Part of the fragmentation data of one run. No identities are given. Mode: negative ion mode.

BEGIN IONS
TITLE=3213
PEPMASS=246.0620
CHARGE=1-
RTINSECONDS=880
98.0238 82
102.0552 22
128.0345 100
146.0452 72
228.0518 65
246.0618 10
END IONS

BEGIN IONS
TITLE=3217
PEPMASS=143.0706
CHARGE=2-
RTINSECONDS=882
64.4131 1
70.4053 1
72.0441 4
73.3339 1
76.6528 1
76.6648 1
77.8089 2
80.1100 1
83.6723 1
91.9640 2
96.2207 2
97.0646 2
107.8692 2
121.7776 1
125.0598 2
133.1099 1
143.0707 100
155.2684 1
END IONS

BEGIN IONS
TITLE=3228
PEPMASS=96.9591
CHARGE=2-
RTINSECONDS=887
76.9688 1
78.9580 12
78.9658 3
79.9564 8
96.9592 100
END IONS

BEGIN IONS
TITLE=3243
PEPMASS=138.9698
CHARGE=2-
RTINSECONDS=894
79.9564 68
94.9799 100
138.9699 42
END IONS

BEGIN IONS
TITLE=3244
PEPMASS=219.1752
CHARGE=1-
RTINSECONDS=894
58.9343 1
76.9794 1
77.0374 1
77.0631 1
87.8956 1
88.0225 1
101.0732 1
107.8734 1
219.1756 100
END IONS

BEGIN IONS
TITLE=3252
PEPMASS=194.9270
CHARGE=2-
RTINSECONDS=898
96.9592 100
END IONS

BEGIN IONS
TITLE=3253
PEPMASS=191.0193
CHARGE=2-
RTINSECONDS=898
57.0336 5
85.0284 17
87.0077 34
111.0078 100
129.0186 7
191.0195 31
END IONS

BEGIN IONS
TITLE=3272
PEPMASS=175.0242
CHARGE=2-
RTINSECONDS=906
69.0335 15
87.0442 17
113.0234 10
131.0342 8
157.0137 100
175.0245 19
END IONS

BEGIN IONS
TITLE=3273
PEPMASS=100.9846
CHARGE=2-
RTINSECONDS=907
54.1251 5
56.9948 100
58.9332 6
60.9920 59
62.6677 4
73.0283 7
73.5588 5
73.7308 5
76.8131 6
76.8722 5
80.4308 6
83.9530 5
86.3589 7
107.8774 6
END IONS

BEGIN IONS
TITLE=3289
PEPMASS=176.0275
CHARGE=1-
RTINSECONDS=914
69.0335 4
70.0368 10
87.0441 5
88.0475 10
114.0268 5
132.0376 5
158.0171 100
176.0278 18
END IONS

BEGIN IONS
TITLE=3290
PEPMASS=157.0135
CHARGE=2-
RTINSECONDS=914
69.0336 100
71.0128 15
90.9704 12
113.0235 27
157.0137 46
END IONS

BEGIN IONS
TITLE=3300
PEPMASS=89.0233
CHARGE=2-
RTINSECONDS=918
59.0127 2
64.4167 1
67.8103 1
70.6877 1
71.0127 2
73.6827 1
73.6972 1
74.1632 1
76.8830 1
77.0898 1
77.9432 1
80.2310 1
84.1091 1
86.3663 1
87.0074 2
89.0234 100
96.7765 1
107.8815 2
END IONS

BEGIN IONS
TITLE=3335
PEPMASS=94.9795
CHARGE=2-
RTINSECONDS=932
76.9690 100
94.9797 40
END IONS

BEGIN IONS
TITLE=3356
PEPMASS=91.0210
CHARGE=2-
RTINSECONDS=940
59.9662 10
74.9897 100
75.9612 6
91.0211 18
93.0004 68
END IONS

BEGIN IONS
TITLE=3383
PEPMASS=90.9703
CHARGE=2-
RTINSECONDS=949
59.9662 11
74.9898 100
75.9611 6
90.9704 16
93.0004 66
END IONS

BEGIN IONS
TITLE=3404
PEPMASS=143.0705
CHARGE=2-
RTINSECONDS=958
70.7848 1
70.7886 2
73.8337 1
77.0304 2
77.0545 2
77.9407 2
80.5173 2
84.1909 1
84.2248 2
86.3602 2
88.0044 2
97.0643 2
107.0907 2
107.8725 2
125.0594 1
133.2897 2
143.0707 100
155.4682 2
END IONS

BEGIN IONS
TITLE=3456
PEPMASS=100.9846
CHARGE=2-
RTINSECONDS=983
56.9947 100
60.9921 58
70.5039 4
73.0283 8
74.3019 4
76.7098 5
76.7669 7
76.8258 5
76.9793 4
77.0076 5
77.0490 4
83.9651 4
86.3732 7
END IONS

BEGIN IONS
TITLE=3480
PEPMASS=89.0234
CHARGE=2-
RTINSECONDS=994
54.4002 1
59.0128 1
70.5272 1
70.5918 1
70.6883 1
71.0124 3
73.5495 1
73.6286 1
73.6455 1
73.6510 1
76.7807 1
83.9165 1
83.9737 1
86.3518 1
87.0075 1
89.0234 100
96.2117 1
96.2184 1
END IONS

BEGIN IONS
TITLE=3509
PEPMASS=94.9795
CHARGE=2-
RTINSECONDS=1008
76.9690 100
94.9797 42
END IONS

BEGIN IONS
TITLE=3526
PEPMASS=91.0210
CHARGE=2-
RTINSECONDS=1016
59.0127 4
59.9662 11
74.9898 100
75.9610 4
91.0212 17
93.0004 67
END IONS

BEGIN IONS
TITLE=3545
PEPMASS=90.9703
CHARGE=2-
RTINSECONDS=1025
59.9662 10
74.9898 100
75.9612 5
90.9704 16
93.0004 68
END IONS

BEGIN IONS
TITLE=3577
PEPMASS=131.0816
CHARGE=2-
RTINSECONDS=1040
52.3496 1
70.6019 1
73.8901 1
76.5597 1
76.8667 2
80.6447 1
85.0647 1
92.5959 1
107.8693 1
121.7727 2
131.0817 100
133.2913 2
148.2342 1
END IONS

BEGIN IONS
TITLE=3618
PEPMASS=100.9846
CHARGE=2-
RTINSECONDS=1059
56.9947 100
58.9370 5
59.0127 4
60.9921 53
67.7124 4
70.5607 6
70.5646 5
73.5966 5
77.1310 4
87.9552 4
96.2259 4
END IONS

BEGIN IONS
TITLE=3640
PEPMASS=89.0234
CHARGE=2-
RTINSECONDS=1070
59.0124 1
64.4188 1
67.7557 1
70.3046 1
70.4271 1
70.5838 1
71.0123 3
71.9712 1
73.5863 1
77.7795 1
77.9447 1
86.3674 1
87.0079 1
89.0234 100
92.3088 1
101.1412 1
106.7019 1
107.8804 1
END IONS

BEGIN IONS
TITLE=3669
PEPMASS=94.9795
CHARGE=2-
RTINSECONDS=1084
76.9690 100
94.9796 42
END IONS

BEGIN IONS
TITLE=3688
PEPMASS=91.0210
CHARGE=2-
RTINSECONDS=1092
59.9662 12
74.9898 100
75.9613 5
91.0211 19
93.0004 70
END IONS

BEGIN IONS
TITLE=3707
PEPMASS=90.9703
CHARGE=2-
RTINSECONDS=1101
59.9662 11
74.9898 100
75.9611 5
90.9704 18
93.0004 65
END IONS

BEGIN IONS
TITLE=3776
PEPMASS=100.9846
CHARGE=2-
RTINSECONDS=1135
56.9947 100
58.9341 5
60.9921 54
67.8484 4
70.6484 5
70.6934 5
86.3581 4
96.2227 6
96.9584 4
END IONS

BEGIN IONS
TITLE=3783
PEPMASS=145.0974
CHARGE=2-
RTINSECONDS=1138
65.2301 1
67.9177 1
70.7465 1
70.7789 1
73.8207 1
73.8249 1
77.0627 1
77.0671 1
80.4881 1
80.5280 1
80.5328 1
84.2271 1
84.2323 1
88.1929 1
107.8758 1
133.3772 1
145.0976 100
155.5759 1
END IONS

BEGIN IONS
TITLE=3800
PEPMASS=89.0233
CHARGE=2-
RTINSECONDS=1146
58.9315 1
59.0127 1
70.1519 1
70.2655 1
71.0127 2
75.4866 1
86.3561 1
87.0080 1
89.0234 100
96.2194 1
103.9913 1
107.8736 1
END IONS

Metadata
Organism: Homo sapiens
MS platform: Thermo Q Exactive HF hybrid Orbitrap
Run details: material: feces; clinical group: peanut allergic; time: infancy; chromatography: HILIC; SeQuant ZIC-pHILIC (150 x 2.1 mm,5um); allergic infant: Allergic infant
Dataset: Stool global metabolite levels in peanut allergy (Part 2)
